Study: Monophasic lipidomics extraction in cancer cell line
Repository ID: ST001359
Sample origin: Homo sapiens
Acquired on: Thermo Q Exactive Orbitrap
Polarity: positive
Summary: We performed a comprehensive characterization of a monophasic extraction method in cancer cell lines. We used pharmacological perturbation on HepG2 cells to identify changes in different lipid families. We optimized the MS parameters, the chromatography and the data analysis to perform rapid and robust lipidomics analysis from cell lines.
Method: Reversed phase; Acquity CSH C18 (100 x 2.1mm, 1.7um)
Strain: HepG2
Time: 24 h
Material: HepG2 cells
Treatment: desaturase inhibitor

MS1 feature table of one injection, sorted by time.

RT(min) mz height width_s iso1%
14.61 877.944 1.6e6 7 -
14.61 877.968 1.1e6 3 -
14.61 851.146 8.8e5 4 -
14.61 835.763 3.6e5 5 -
14.61 578.460 2.9e5 7 -
14.62 902.891 2.3e6 9 65
14.62 894.843 2.1e6 5 48
14.62 871.715 2.0e6 7 55
14.62 886.794 9.2e5 5 -
14.62 902.987 7.4e5 6 -
14.62 851.923 6.8e5 5 -
14.62 550.491 6.7e5 6 -
14.63 770.681 2.1e6 4 59
14.63 966.847 1.5e6 13 -
14.63 885.790 8.3e5 9 -
14.64 575.503 1.0e6 7 39
14.64 549.488 9.5e5 7 -
14.64 900.735 4.0e5 5 -
14.65 300.144 5.9e5 13 -
14.66 579.536 1.5e6 3 50
14.66 967.851 1.2e6 13 -
14.66 760.584 2.9e5 6 -
14.67 998.910 4.2e6 7 76
14.67 924.747 1.3e6 13 47
14.67 1027.730 6.5e5 6 68
14.67 984.896 5.6e5 7 -
14.67 975.698 5.3e5 4 -
14.67 858.751 2.7e5 4 -
14.67 1018.879 2.3e5 4 -
14.68 1001.713 1.1e6 7 59
14.68 914.886 9.5e5 7 76
14.68 1001.995 5.8e5 4 65
14.68 1030.881 5.3e5 4 69
14.68 629.550 2.6e5 5 -
14.68 482.405 2.2e5 15 -
14.70 1013.930 1.2e6 7 38
14.70 888.872 1.0e6 7 62
14.70 565.519 6.4e5 8 43
14.70 949.760 5.8e5 7 70
14.70 900.872 5.8e5 4 65
